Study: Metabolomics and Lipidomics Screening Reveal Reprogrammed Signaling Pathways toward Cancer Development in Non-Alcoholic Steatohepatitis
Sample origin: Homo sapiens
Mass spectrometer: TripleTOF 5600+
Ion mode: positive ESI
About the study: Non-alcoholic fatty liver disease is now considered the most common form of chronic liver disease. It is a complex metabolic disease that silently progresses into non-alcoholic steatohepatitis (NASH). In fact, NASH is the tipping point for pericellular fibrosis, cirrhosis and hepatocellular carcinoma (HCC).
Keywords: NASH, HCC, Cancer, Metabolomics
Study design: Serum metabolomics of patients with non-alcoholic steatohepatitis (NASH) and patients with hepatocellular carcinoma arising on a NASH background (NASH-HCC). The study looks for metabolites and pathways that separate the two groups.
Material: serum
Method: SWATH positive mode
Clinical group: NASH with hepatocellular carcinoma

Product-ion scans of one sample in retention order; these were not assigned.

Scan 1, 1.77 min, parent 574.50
mz: 80.9475, 96.9207, 162.0497, 191.0391, 198.8601, 203.0516, 206.8921, 208.8913, 216.9209, 218.9188, 226.9515, 254.8240, 256.8208, 258.8148, 266.8500, 338.9199, 372.7412, 374.7337, 382.7682, 392.7946, 430.6952, 434.6945
abundance: 2542, 2988, 4563, 4392, 5386, 3435, 4280, 3296, 9136, 3049, 4321, 6465, 10000, 4875, 2891, 2888, 4683, 2832, 3223, 2969, 2737, 2374

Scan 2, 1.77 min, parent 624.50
mz: 162.0506, 191.0390, 196.8646, 198.8615, 203.0541, 206.8956, 216.9251, 226.9520, 232.8986, 254.8245, 256.8230, 258.8179, 355.0731, 372.7409, 374.7353, 430.6978, 432.6941, 434.6901, 490.6569, 610.1741, 611.1849, 612.1873
abundance: 4194, 4854, 3923, 3796, 8394, 3386, 8491, 5298, 3008, 7539, 10000, 6079, 6436, 4807, 3582, 6294, 6831, 3516, 3364, 8188, 5801, 3350

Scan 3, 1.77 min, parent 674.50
mz: 162.0503, 191.0403, 198.8635, 203.0518, 208.8926, 216.9234, 218.9208, 219.0267, 226.9527, 254.8257, 256.8208, 258.8188, 264.8523, 314.7835, 372.7394, 374.7354, 383.1148, 402.8276, 430.6962, 432.6956, 488.6574, 490.6527
abundance: 2515, 3389, 2161, 10000, 1837, 5762, 1969, 2380, 3218, 4751, 6528, 2800, 1971, 2069, 3000, 2820, 2366, 1826, 2347, 2053, 5039, 4307

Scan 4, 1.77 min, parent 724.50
mz: 191.0411, 203.0539, 216.9236, 219.0276, 226.9532, 254.8235, 256.8240, 258.8169, 280.0945, 372.7402, 374.7403, 400.8293, 430.7007, 432.7002, 434.6972, 452.7561, 490.6617, 546.6241, 548.6152, 606.5692, 704.6578, 708.6336
abundance: 2299, 10000, 3733, 3545, 2137, 2461, 2507, 1841, 1727, 1589, 1530, 1904, 2240, 2717, 1876, 1711, 1677, 1882, 1549, 1626, 2224, 1716

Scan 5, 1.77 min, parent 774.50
mz: 203.0517, 430.6961, 432.6927, 488.6550, 546.6105, 548.6090, 550.6031, 564.5787, 604.5681, 606.5692, 608.5577, 610.5623, 624.5322, 662.5298, 664.5247, 666.5209, 668.5122, 680.5012, 682.4927, 722.4868, 724.4800, 726.4777
abundance: 7686, 4836, 6602, 7451, 6392, 8408, 6646, 5459, 6914, 9868, 10000, 5786, 4170, 6343, 9253, 8711, 6348, 5957, 4023, 6279, 8901, 5913

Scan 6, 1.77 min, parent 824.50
mz: 203.0512, 219.0255, 383.1170, 430.6963, 488.6577, 548.6110, 550.6051, 606.5667, 608.5670, 662.5314, 664.5318, 666.5193, 684.5469, 778.4456, 780.4412, 782.4352, 784.4393, 786.4377, 800.4134, 802.4194, 806.4695, 814.3967
abundance: 10000, 4314, 3760, 2808, 3193, 3972, 2834, 4133, 3740, 2788, 5166, 3672, 2871, 2913, 6631, 5503, 4243, 2834, 3418, 6826, 4050, 3757

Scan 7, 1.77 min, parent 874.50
mz: 203.0519, 219.0272, 383.1190, 666.5200, 680.5179, 682.5023, 778.4446, 780.4428, 782.4459, 784.4448, 786.4371, 792.4630, 794.4302, 796.4126, 798.4158, 820.5714, 832.5864, 852.6565, 862.6934, 864.6302, 867.5583, 868.5941
abundance: 8613, 3564, 2957, 3115, 2583, 4443, 5757, 9653, 10000, 6353, 3833, 3516, 5054, 5068, 5010, 3445, 2593, 2822, 2695, 3062, 2576, 3062

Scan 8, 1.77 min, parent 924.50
mz: 203.0539, 219.0287, 383.1193, 548.6104, 750.6041, 780.4395, 782.4482, 784.4376, 786.4399, 788.4805, 792.4669, 794.4476, 796.4282, 798.4223, 800.4127, 800.4566, 802.4177, 804.4709, 832.5961, 901.7121, 902.5565, 910.6001
abundance: 5938, 2644, 4836, 3416, 2554, 4272, 4336, 7788, 5605, 3823, 3438, 3777, 10000, 8501, 4951, 2935, 3062, 2993, 2646, 2681, 4443, 3330

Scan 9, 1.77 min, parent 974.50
mz: 203.0525, 664.5234, 778.4463, 780.4455, 782.4423, 784.4374, 786.4420, 794.4315, 796.4155, 798.4159, 800.4232, 802.4135, 804.4207, 812.3971, 814.4065, 860.5765, 865.5596, 954.3194, 956.3000, 958.3029, 962.3176, 972.2925
abundance: 4409, 2369, 3667, 5786, 10000, 6982, 4194, 5215, 2783, 3530, 5400, 2844, 2986, 2202, 2297, 2162, 2898, 2993, 5415, 3867, 2339, 2510

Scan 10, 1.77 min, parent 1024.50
mz: 203.0530, 219.0261, 383.1237, 776.4681, 778.4525, 780.4470, 782.4442, 784.4354, 786.4398, 788.4521, 794.4124, 796.4151, 798.4216, 800.4008, 818.4916, 838.5532, 911.0952, 1014.2938, 1016.2822, 1018.2861, 1020.2797, 1022.5387
abundance: 5308, 3047, 2852, 3145, 4700, 9351, 10000, 9932, 4019, 3604, 3608, 7075, 7808, 7954, 2722, 3042, 2729, 2883, 4150, 2727, 2810, 4336

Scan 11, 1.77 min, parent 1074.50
mz: 203.0516, 778.4419, 780.4446, 782.4420, 784.4405, 786.4366, 790.4507, 792.4642, 796.4344, 798.4199, 800.4060, 802.4234, 810.4079, 812.4922, 818.3926, 888.5553, 941.6390, 958.3270, 1051.4208, 1060.3597, 1061.4479, 1070.5658
abundance: 4714, 4734, 7666, 10000, 8696, 5771, 3953, 4973, 7129, 6426, 5513, 3479, 4507, 3477, 3694, 5034, 4092, 5024, 3872, 3408, 3523, 4717

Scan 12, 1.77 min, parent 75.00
mz: 53.0007, 53.0374, 55.0165, 55.0525, 56.0491, 57.0314, 57.0573, 58.0642, 59.0583, 59.8612, 60.0428, 61.0407, 69.0440, 70.0637, 72.0788, 73.0617
abundance: 329, 113, 211, 336, 436, 126, 279, 778, 6606, 405, 10000, 2664, 257, 439, 313, 101

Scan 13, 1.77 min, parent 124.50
mz: 55.0536, 56.0485, 57.0549, 58.0641, 59.0711, 60.0430, 60.0789, 61.0387, 70.0644, 71.0669, 72.0801, 80.9463, 82.9438, 83.0574, 84.0436, 84.0787, 86.0667, 104.1055, 114.0648, 116.0695, 118.0850, 119.0884
abundance: 1344, 1163, 503, 7749, 3684, 2800, 731, 551, 3457, 413, 2769, 1768, 439, 454, 2402, 909, 435, 1165, 1276, 592, 10000, 819

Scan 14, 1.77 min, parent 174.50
mz: 58.0653, 59.0626, 60.0809, 70.0656, 80.9480, 82.9452, 84.0452, 84.0813, 85.0286, 90.9766, 103.0397, 110.0714, 118.0863, 130.0488, 130.0860, 143.1179, 145.0485, 157.0961, 162.1117, 163.0552, 163.1155, 171.0787
abundance: 1237, 1847, 1334, 4060, 4172, 1187, 758, 1627, 2489, 1163, 1996, 1046, 8047, 848, 861, 904, 1152, 2805, 10000, 873, 987, 1163

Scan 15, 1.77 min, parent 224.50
mz: 80.9478, 82.9438, 90.9764, 96.9221, 118.0869, 129.0696, 144.1017, 145.1015, 149.0228, 157.0975, 158.9627, 159.0624, 162.0496, 174.0122, 177.0582, 191.0394, 203.0526, 204.0551, 205.1581, 206.1601, 215.0162, 220.1799
abundance: 3303, 1304, 2496, 674, 476, 443, 2031, 439, 679, 439, 1102, 577, 1254, 520, 555, 1143, 10000, 2168, 1504, 529, 444, 733

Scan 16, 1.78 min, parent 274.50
mz: 80.9473, 82.9443, 90.9757, 96.9210, 104.9916, 138.9064, 140.9029, 149.0227, 150.0226, 158.9647, 160.0340, 162.0500, 164.9234, 165.0136, 191.0403, 203.0535, 204.0555, 216.9238, 221.0192, 225.0356, 226.9509, 258.1128
abundance: 10000, 3616, 2086, 1357, 1403, 977, 621, 9561, 961, 1259, 1066, 3601, 925, 1184, 848, 8154, 683, 1349, 612, 881, 836, 629

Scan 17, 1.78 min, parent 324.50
mz: 80.9476, 82.9451, 90.9768, 96.9218, 134.0191, 138.9054, 140.9020, 158.9651, 162.0497, 164.9213, 174.0131, 191.0402, 196.8655, 198.8627, 203.0533, 204.0574, 206.8961, 208.8944, 216.9238, 218.9206, 256.8206, 258.8219
abundance: 7095, 2300, 1306, 1553, 812, 1197, 1031, 702, 2683, 1244, 964, 2627, 1090, 836, 10000, 926, 1065, 814, 2842, 1311, 836, 675

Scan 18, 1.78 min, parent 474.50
mz: 80.9467, 158.9634, 162.0499, 191.0396, 196.8654, 198.8630, 203.0541, 206.8956, 207.0275, 216.9232, 218.9199, 226.9529, 232.8976, 254.8233, 256.8206, 258.8161, 312.7829, 314.7792, 316.7771, 341.0165, 429.0889, 445.1212
abundance: 4458, 2644, 5776, 4316, 4204, 4541, 3672, 2693, 2100, 10000, 3887, 4141, 2325, 4609, 6177, 3240, 3052, 3274, 2581, 4058, 2245, 3567

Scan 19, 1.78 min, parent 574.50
mz: 80.9459, 96.9203, 162.0494, 191.0385, 196.8671, 198.8614, 200.8605, 203.0525, 206.8945, 208.8907, 216.9231, 218.9192, 226.9516, 232.8969, 254.8222, 256.8206, 258.8191, 266.8501, 280.0933, 372.7391, 374.7344, 432.6924
abundance: 1993, 2141, 3369, 3459, 3455, 4136, 1930, 3862, 3464, 2153, 6763, 2223, 2527, 2090, 4348, 10000, 3921, 1960, 1959, 3201, 4700, 1965

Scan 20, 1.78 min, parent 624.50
mz: 162.0502, 191.0415, 196.8643, 198.8657, 203.0540, 216.9238, 226.9525, 254.8242, 256.8210, 258.8185, 355.0703, 372.7358, 428.7013, 430.6983, 432.6953, 434.6957, 488.6560, 490.6532, 606.5731, 610.1887, 611.1854, 612.1866
abundance: 3013, 3552, 3545, 3120, 7275, 6816, 5327, 8203, 10000, 4077, 5488, 3774, 3167, 7563, 7441, 4451, 3503, 3389, 3110, 8589, 5664, 3401

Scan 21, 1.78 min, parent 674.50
mz: 162.0499, 191.0390, 198.8603, 203.0543, 216.9224, 218.9204, 219.0277, 226.9508, 232.8949, 254.8224, 256.8191, 258.8179, 372.7425, 374.7365, 383.1174, 392.7960, 430.6971, 486.6632, 488.6547, 492.6504, 550.6111, 666.7330
abundance: 2295, 4277, 2285, 10000, 7715, 2913, 2209, 3972, 2388, 4980, 7134, 3357, 2844, 2817, 2661, 2158, 2189, 2445, 5269, 3748, 2898, 2856

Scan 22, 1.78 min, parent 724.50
mz: 191.0403, 203.0542, 216.9247, 219.0268, 256.8207, 370.7414, 374.7383, 383.1200, 428.7039, 430.6996, 488.6559, 490.6597, 544.6224, 546.6362, 548.6110, 550.6075, 576.7079, 586.7412, 664.5196, 666.5328, 714.6769, 722.7009
abundance: 2271, 10000, 3420, 3816, 1973, 1713, 1978, 2383, 1718, 3079, 2068, 2119, 2043, 1975, 3062, 2018, 1876, 2217, 1755, 2179, 1904, 2030

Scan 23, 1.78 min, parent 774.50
mz: 203.0509, 256.8181, 372.7352, 430.6941, 432.6921, 488.6522, 546.6142, 548.6081, 550.6052, 604.5674, 606.5681, 608.5630, 610.5563, 622.5350, 624.5312, 662.5270, 664.5251, 666.5246, 668.5159, 680.4952, 722.4890, 724.4748
abundance: 7705, 4954, 5020, 6929, 7017, 6821, 6528, 8750, 6191, 6157, 10000, 9282, 5078, 4861, 4702, 7207, 9292, 8721, 6094, 5386, 7549, 5869

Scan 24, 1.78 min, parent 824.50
mz: 203.0510, 219.0233, 383.1123, 488.6532, 546.6065, 548.6018, 608.5588, 662.5219, 664.5236, 666.5171, 698.4714, 780.4467, 782.4421, 784.4335, 786.4347, 802.4114, 806.4612, 808.5236, 812.4056, 814.4020, 816.4008, 818.5717
abundance: 10000, 3757, 3635, 4702, 3721, 3357, 3474, 4443, 5615, 4231, 4617, 8560, 9658, 7007, 3701, 4763, 3870, 3496, 3823, 4512, 3438, 4097

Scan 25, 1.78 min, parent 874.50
mz: 203.0523, 219.0262, 383.1106, 564.5778, 566.5762, 632.5771, 678.5116, 762.4674, 778.4495, 780.4424, 782.4378, 784.4396, 794.4260, 796.4182, 798.4122, 800.4053, 800.4919, 802.4119, 859.5287, 862.5820, 863.5385, 868.7153
abundance: 5322, 2585, 4204, 3293, 2424, 2605, 3242, 2549, 2800, 10000, 9321, 4727, 3169, 4026, 2773, 3467, 2786, 2556, 2649, 2646, 2708, 2477

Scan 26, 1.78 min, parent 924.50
mz: 203.0528, 219.0274, 383.1152, 724.4819, 738.4701, 780.4484, 782.4445, 784.4394, 786.4435, 788.4447, 790.4873, 794.4257, 796.4227, 798.4168, 800.4271, 802.4113, 804.4318, 810.3960, 812.5224, 816.3988, 901.5467, 918.5126
abundance: 5127, 2434, 2571, 3210, 2549, 4202, 6504, 6846, 5854, 4143, 3362, 4370, 8105, 10000, 8579, 2993, 3787, 2732, 4409, 2881, 2468, 2617

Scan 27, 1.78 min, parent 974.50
mz: 203.0531, 778.4536, 780.4326, 782.4382, 784.4374, 786.4348, 788.4402, 794.4292, 796.4223, 798.4128, 800.4064, 802.4210, 806.4332, 861.5322, 863.5499, 908.5554, 956.3302, 958.3408, 960.3175, 962.3298, 970.2936, 972.2949
abundance: 2871, 4299, 10000, 9482, 6313, 4587, 2373, 2852, 6431, 6787, 5801, 3442, 2539, 2224, 2324, 2383, 3130, 2771, 3447, 2037, 2310, 4192

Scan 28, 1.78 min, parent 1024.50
mz: 203.0510, 219.0244, 662.5225, 778.4348, 780.4299, 782.4420, 784.4385, 786.4286, 792.4457, 794.4242, 796.4203, 798.4152, 800.4172, 863.5276, 892.5572, 906.5093, 924.5821, 1010.4367, 1014.2977, 1016.2693, 1018.2617, 1024.5146
abundance: 2573, 1799, 1833, 5791, 10000, 9028, 7051, 4138, 1763, 4065, 5439, 4612, 5239, 1837, 2695, 1938, 1782, 1927, 2646, 3762, 2712, 1660

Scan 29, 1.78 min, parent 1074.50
mz: 778.4451, 780.4332, 782.4431, 784.4409, 786.4348, 794.4570, 798.4203, 800.4174, 802.4139, 802.5164, 806.4785, 814.4907, 899.5347, 904.5043, 938.4736, 1051.4828, 1055.4288, 1058.3949, 1060.3779, 1063.3862, 1064.4230, 1068.4056
abundance: 6235, 9014, 10000, 8262, 4724, 5815, 7378, 6196, 4644, 5234, 4773, 4546, 4143, 5283, 4482, 4341, 5449, 4348, 5903, 4246, 7261, 5215

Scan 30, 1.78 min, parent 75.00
mz: 51.0245, 52.0294, 53.0034, 53.0410, 55.0544, 56.0505, 57.0580, 58.0648, 59.0600, 59.8616, 60.0444, 60.4854, 61.0419, 62.0524, 64.0117, 65.0385, 70.0645, 72.0804
abundance: 147, 110, 299, 187, 421, 328, 521, 963, 7300, 368, 10000, 107, 2920, 314, 163, 207, 345, 285

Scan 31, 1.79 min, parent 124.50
mz: 55.0552, 56.0506, 57.0580, 58.0657, 59.0726, 60.0454, 60.0803, 61.0401, 65.0397, 70.0658, 72.0814, 73.0667, 80.9483, 82.9451, 83.0602, 84.0451, 84.0813, 104.1083, 114.0666, 116.0704, 118.0865, 119.0899
abundance: 2000, 1176, 508, 8901, 3271, 2896, 772, 732, 481, 3894, 3101, 459, 1282, 491, 832, 2603, 1106, 842, 1238, 718, 10000, 829

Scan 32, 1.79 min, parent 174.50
mz: 59.0628, 60.0814, 70.0659, 80.9483, 82.9453, 84.0452, 84.0815, 85.0291, 90.9766, 100.0758, 103.0398, 110.0718, 118.0872, 130.0517, 130.0890, 143.1185, 145.0507, 157.0980, 158.1020, 162.1138, 163.1162, 171.0765
abundance: 2007, 1437, 3655, 3713, 1299, 865, 1415, 2515, 1185, 825, 2366, 1085, 8325, 792, 1315, 1180, 1070, 3184, 785, 10000, 1309, 872

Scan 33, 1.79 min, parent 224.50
mz: 70.0645, 80.9476, 82.9446, 90.9759, 96.9214, 129.0697, 144.1004, 145.1016, 149.0231, 150.0148, 157.0984, 158.9644, 162.0504, 164.9213, 174.0143, 191.0407, 203.0523, 204.0559, 205.0606, 205.1574, 219.1723, 220.1837
abundance: 423, 3259, 1039, 2250, 786, 354, 2362, 484, 550, 417, 384, 704, 619, 437, 492, 756, 10000, 1514, 387, 1450, 553, 584

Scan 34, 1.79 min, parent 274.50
mz: 80.9468, 82.9441, 90.9759, 96.9209, 104.9913, 138.9049, 140.9006, 149.0228, 150.0226, 158.9620, 160.0328, 162.0493, 164.9211, 165.0122, 191.0403, 196.8645, 203.0519, 206.8922, 216.9204, 225.0328, 226.9502, 258.1102
abundance: 9399, 3647, 1775, 1395, 1071, 1130, 839, 8257, 1244, 1236, 1020, 4150, 1207, 1092, 749, 729, 10000, 730, 1792, 1523, 1387, 1058

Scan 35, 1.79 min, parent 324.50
mz: 80.9472, 82.9448, 90.9758, 96.9205, 138.9053, 158.9624, 162.0498, 164.9206, 172.9784, 174.0128, 191.0394, 196.8635, 198.8614, 203.0515, 204.0552, 206.8920, 208.8893, 216.9217, 218.9190, 256.8198, 280.9611, 301.1358
abundance: 4697, 1667, 742, 892, 1169, 641, 1941, 687, 711, 670, 2186, 809, 1010, 10000, 1229, 1025, 763, 2588, 1019, 591, 620, 728

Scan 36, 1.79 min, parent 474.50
mz: 80.9481, 158.9656, 162.0521, 191.0411, 196.8656, 198.8636, 206.8949, 216.9236, 218.9204, 226.9530, 232.8972, 254.8244, 256.8236, 258.8195, 312.7832, 314.7824, 316.7753, 341.0203, 372.7391, 429.0914, 445.1209, 446.1251
abundance: 4722, 2069, 3835, 3484, 3862, 4644, 2783, 10000, 3843, 4612, 2467, 5742, 7222, 3560, 2529, 4175, 3081, 4275, 2484, 3113, 5225, 2489

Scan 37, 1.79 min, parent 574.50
mz: 162.0519, 191.0427, 196.8641, 198.8618, 203.0542, 206.8954, 216.9228, 218.9206, 226.9535, 232.8986, 254.8274, 256.8238, 258.8189, 266.8530, 372.7389, 374.7358, 376.7359, 382.7754, 384.7676, 392.7979, 434.6931, 446.6736
abundance: 2847, 4722, 2671, 4612, 3533, 3298, 6919, 3416, 3870, 2605, 4602, 10000, 4717, 2487, 6016, 3970, 2827, 3157, 2769, 3074, 2947, 2489

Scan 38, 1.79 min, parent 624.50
mz: 162.0506, 191.0416, 196.8659, 198.8612, 203.0531, 216.9243, 226.9525, 254.8262, 256.8221, 258.8195, 338.9169, 355.0706, 372.7336, 374.7346, 428.6982, 430.7018, 432.6999, 490.6606, 606.5691, 610.1866, 611.1892, 612.1798
abundance: 3621, 3887, 4602, 3728, 3318, 5161, 2964, 4119, 10000, 5029, 2181, 4536, 4468, 2169, 2729, 4749, 4353, 2559, 2102, 5093, 2644, 2502

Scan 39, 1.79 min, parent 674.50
mz: 191.0403, 196.8665, 203.0543, 216.9247, 218.9203, 226.9530, 254.8254, 256.8232, 258.8202, 372.7383, 374.7362, 400.8308, 402.8286, 430.6950, 432.6938, 486.6541, 488.6601, 490.6504, 492.6501, 536.8118, 546.6144, 548.6143
abundance: 5220, 3059, 8125, 8818, 3364, 4954, 7607, 10000, 4741, 5181, 4475, 3254, 3730, 4072, 5781, 3018, 5190, 6699, 4180, 2927, 3137, 3508

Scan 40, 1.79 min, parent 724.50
mz: 191.0412, 203.0539, 216.9236, 219.0289, 232.9002, 254.8255, 256.8228, 372.7430, 376.7292, 383.1147, 430.7011, 432.6985, 434.6935, 492.6512, 546.6133, 548.6078, 550.6074, 582.6931, 586.7441, 676.5550, 704.6411, 718.6619
abundance: 2876, 10000, 4761, 3652, 2318, 2683, 4082, 2678, 2266, 2883, 3599, 3289, 2258, 2308, 2379, 2238, 2335, 2290, 2097, 2192, 2065, 2197

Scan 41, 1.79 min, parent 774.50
mz: 203.0524, 372.7365, 430.6950, 432.6966, 488.6538, 490.6526, 546.6169, 548.6092, 550.6112, 564.5755, 604.5697, 606.5743, 608.5665, 610.5661, 662.5237, 664.5296, 666.5264, 668.5180, 680.4998, 722.4882, 724.4858, 726.4784
abundance: 5698, 4575, 6089, 5415, 6743, 6626, 6504, 8784, 5571, 5029, 6333, 10000, 9819, 4551, 4714, 8584, 9946, 4961, 5801, 6694, 5923, 5381

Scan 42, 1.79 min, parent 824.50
mz: 203.0538, 219.0284, 383.1155, 550.6074, 662.5270, 664.5351, 666.5322, 702.6517, 724.5042, 778.4446, 780.4501, 782.4457, 784.4391, 786.4479, 800.5121, 802.4170, 802.5021, 806.4338, 814.3875, 816.4095, 820.5701, 822.5682
abundance: 10000, 3643, 3425, 2991, 3926, 6992, 5161, 3589, 3484, 3440, 6074, 9263, 6948, 4363, 3608, 4023, 3022, 4199, 3037, 3757, 3281, 4011

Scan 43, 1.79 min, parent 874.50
mz: 203.0504, 678.5118, 680.5034, 682.5065, 740.4606, 742.4563, 772.6224, 778.4450, 780.4446, 782.4412, 784.4308, 792.4620, 794.4255, 796.4162, 798.4196, 800.4175, 802.4089, 812.4995, 850.6760, 856.5940, 865.5426, 869.5205
abundance: 6270, 3191, 4412, 3132, 3325, 3267, 3530, 6636, 9521, 10000, 7236, 3782, 4075, 4565, 5190, 5610, 3535, 3616, 3193, 3699, 3247, 4395

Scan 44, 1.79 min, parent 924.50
mz: 203.0544, 219.0275, 383.1114, 680.5068, 682.5055, 780.4504, 782.4535, 784.4445, 786.4471, 792.4601, 794.4299, 796.4252, 798.4177, 800.4135, 802.4194, 804.4168, 863.5424, 902.5767, 904.6171, 906.5952, 914.5939, 916.5396
abundance: 6367, 2605, 2605, 2693, 3096, 4851, 4771, 5225, 6245, 2549, 3210, 8945, 10000, 6450, 4614, 4038, 2969, 2717, 2869, 3032, 3198, 2649

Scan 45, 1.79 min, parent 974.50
mz: 203.0525, 666.5312, 745.6401, 778.4481, 780.4395, 782.4384, 784.4385, 786.4284, 788.4335, 794.4210, 796.4257, 798.4130, 800.3980, 802.4087, 804.4441, 814.3929, 954.3253, 956.3192, 958.3101, 960.3100, 962.3159, 972.2982
abundance: 2847, 2352, 2341, 4561, 9619, 10000, 8179, 4121, 2186, 2664, 5962, 5425, 3569, 3721, 2162, 2598, 3528, 3384, 5645, 2778, 2981, 3774

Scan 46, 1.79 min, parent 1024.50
mz: 203.0501, 778.4450, 780.4506, 782.4355, 784.4344, 786.4324, 794.4241, 796.4175, 798.4105, 800.4195, 802.3975, 804.4406, 884.6202, 974.2901, 1002.4829, 1009.5944, 1012.3075, 1014.2675, 1016.2882, 1018.2865, 1020.2790, 1022.2566
abundance: 2201, 3132, 9790, 10000, 8550, 5264, 3042, 4543, 6963, 6270, 2056, 2225, 1971, 2203, 2424, 2107, 2494, 3442, 4194, 3633, 3635, 2323

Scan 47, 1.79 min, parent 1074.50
mz: 203.0500, 219.0255, 778.4457, 780.4387, 782.4572, 784.4346, 786.4339, 796.4242, 798.4094, 800.4313, 806.4478, 875.5469, 885.4955, 886.5544, 906.4742, 1025.5229, 1051.3784, 1054.6047, 1064.4624, 1065.4061, 1068.3094, 1070.3939
abundance: 3962, 5483, 4307, 8853, 7393, 10000, 4448, 5605, 5103, 6108, 4111, 3892, 4060, 3672, 3428, 3645, 3704, 3979, 4285, 4011, 4194, 3459

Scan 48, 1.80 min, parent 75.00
mz: 53.0019, 53.0364, 55.0529, 56.0488, 57.0559, 58.0640, 58.8766, 59.0584, 59.8622, 60.0430, 61.0403, 69.0449, 70.0642, 72.0806
abundance: 386, 184, 282, 303, 152, 401, 206, 6479, 312, 10000, 2015, 157, 276, 300

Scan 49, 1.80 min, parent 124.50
mz: 55.0548, 56.0500, 57.0567, 58.0653, 59.0723, 60.0446, 60.0803, 61.0403, 70.0655, 72.0815, 80.9482, 82.0256, 82.9451, 83.0606, 84.0446, 84.0809, 90.9766, 104.1087, 114.0668, 116.0717, 118.0868, 119.0916
abundance: 1498, 1011, 484, 8857, 3440, 2363, 677, 643, 3118, 2593, 1309, 412, 455, 311, 2480, 853, 329, 1033, 1080, 431, 10000, 710

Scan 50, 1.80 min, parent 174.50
mz: 58.0657, 59.0622, 60.0808, 70.0652, 80.9480, 82.9459, 84.0809, 85.0292, 90.9765, 100.0766, 102.0916, 103.0394, 110.0722, 116.0702, 118.0869, 130.0524, 130.0881, 145.0510, 157.0992, 162.1137, 163.1158, 171.0767
abundance: 1233, 2267, 1820, 3704, 3533, 1401, 1115, 2527, 1241, 839, 886, 2161, 1276, 854, 8359, 972, 1300, 845, 2656, 10000, 1179, 837

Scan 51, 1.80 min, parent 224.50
mz: 80.9465, 82.9443, 90.9762, 96.9213, 104.9909, 144.1006, 145.1030, 149.0226, 150.0178, 157.0948, 158.9621, 162.0487, 164.9196, 174.0128, 177.0614, 191.0393, 203.0519, 204.0560, 205.0592, 205.1583, 219.1730, 220.1788
abundance: 3450, 1333, 1991, 859, 364, 2374, 441, 490, 370, 426, 942, 962, 328, 536, 296, 1049, 10000, 1147, 530, 1508, 469, 554

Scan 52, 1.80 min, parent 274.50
mz: 80.9464, 82.9431, 90.9756, 96.9196, 104.9908, 135.0022, 138.9040, 149.0221, 150.0211, 158.9626, 160.0341, 162.0487, 165.0121, 174.0113, 198.8602, 203.0511, 204.0561, 205.0840, 216.9204, 225.0334, 226.9494, 258.1075
abundance: 10000, 3208, 1415, 1188, 1065, 894, 1162, 8662, 1027, 1504, 741, 3599, 991, 831, 788, 9985, 800, 728, 1763, 1774, 1420, 1074

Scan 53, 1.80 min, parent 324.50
mz: 80.9463, 82.9435, 90.9753, 96.9206, 134.0164, 138.9043, 140.9007, 162.0497, 164.9215, 174.0120, 191.0383, 196.8624, 198.8603, 203.0504, 204.0555, 206.8913, 208.8899, 216.9204, 218.9161, 256.8198, 280.0936, 280.9576
abundance: 6641, 2327, 934, 1448, 875, 1270, 999, 2627, 1346, 902, 2676, 1250, 1122, 10000, 917, 930, 670, 2954, 1165, 752, 748, 616

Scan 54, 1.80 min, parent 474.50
mz: 80.9477, 96.9217, 162.0502, 191.0397, 196.8641, 198.8622, 203.0529, 206.8935, 216.9227, 218.9218, 226.9508, 232.8972, 254.8249, 256.8206, 258.8178, 314.7787, 316.7741, 341.0196, 342.0197, 372.7372, 429.0846, 445.1192
abundance: 3967, 1713, 4019, 3484, 4399, 4448, 2507, 2671, 10000, 3574, 4695, 1913, 2908, 6660, 3247, 4324, 2032, 3870, 1682, 1694, 1877, 3372

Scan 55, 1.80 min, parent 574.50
mz: 80.9457, 96.9205, 162.0486, 191.0376, 196.8649, 198.8592, 203.0541, 206.8924, 208.8904, 216.9222, 218.9207, 226.9516, 232.8955, 254.8249, 256.8193, 258.8156, 266.8485, 370.7463, 372.7411, 374.7356, 382.7726, 392.7973
abundance: 3362, 3125, 4717, 4595, 3806, 5024, 3467, 3679, 3103, 9702, 2891, 5371, 3235, 8477, 10000, 5723, 3276, 3215, 6104, 4685, 3213, 4036

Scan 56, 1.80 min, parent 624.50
mz: 196.8660, 198.8623, 203.0535, 216.9225, 218.9189, 226.9532, 254.8254, 256.8198, 258.8158, 266.8497, 314.7832, 355.0689, 372.7404, 374.7351, 430.6935, 432.6951, 434.6884, 488.6597, 490.6520, 610.1834, 611.1849, 612.1913
abundance: 4531, 4512, 4807, 6953, 3069, 4949, 7881, 10000, 6909, 3015, 2983, 6562, 4250, 4077, 6333, 6572, 2974, 3625, 4141, 9966, 5010, 4229

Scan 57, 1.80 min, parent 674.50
mz: 191.0409, 198.8611, 203.0517, 216.9221, 226.9495, 232.8971, 254.8232, 256.8205, 258.8143, 372.7365, 430.6971, 432.6880, 486.6574, 490.6551, 492.6544, 500.6746, 546.6219, 548.6092, 564.5809, 632.7211, 658.7147, 664.7540
abundance: 8164, 3887, 9238, 7827, 4846, 4138, 6445, 10000, 4722, 5308, 4443, 4734, 3484, 4397, 3574, 3535, 3206, 4141, 3887, 3579, 4390, 3665

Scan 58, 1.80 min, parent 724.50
mz: 191.0383, 203.0531, 216.9221, 219.0280, 226.9526, 254.8251, 372.7407, 383.1168, 430.6943, 440.7360, 546.6149, 548.6178, 550.6076, 552.6070, 554.6147, 564.6705, 588.7405, 604.5892, 700.6566, 704.6456, 714.6726, 722.7111
abundance: 3452, 10000, 5659, 4595, 2839, 3618, 2664, 2749, 2385, 2118, 2798, 3130, 3345, 2159, 2211, 2346, 2954, 2311, 2125, 2568, 3494, 2043

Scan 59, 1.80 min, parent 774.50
mz: 203.0534, 430.6987, 432.6937, 488.6550, 490.6534, 492.6515, 546.6126, 548.6125, 550.6096, 604.5724, 606.5712, 608.5688, 610.5637, 662.5277, 664.5291, 666.5292, 668.5236, 680.5082, 682.4930, 722.4890, 724.4876, 726.4818
abundance: 4929, 6265, 7334, 7266, 8516, 5127, 6953, 10000, 7266, 8955, 8550, 8247, 4978, 5503, 9336, 9526, 6992, 4722, 6470, 4648, 7773, 6763

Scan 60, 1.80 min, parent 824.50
mz: 203.0526, 219.0279, 383.1163, 488.6550, 490.6549, 520.6248, 548.6158, 550.6054, 664.5273, 666.5216, 668.5320, 722.4961, 778.4493, 780.4503, 782.4473, 784.4468, 800.4247, 802.4184, 804.4255, 812.4004, 814.3817, 816.4125
abundance: 9448, 4250, 4038, 3813, 4060, 3816, 4600, 4058, 9258, 7686, 4810, 4275, 3933, 5942, 10000, 7812, 3684, 7231, 4067, 3789, 3938, 5312
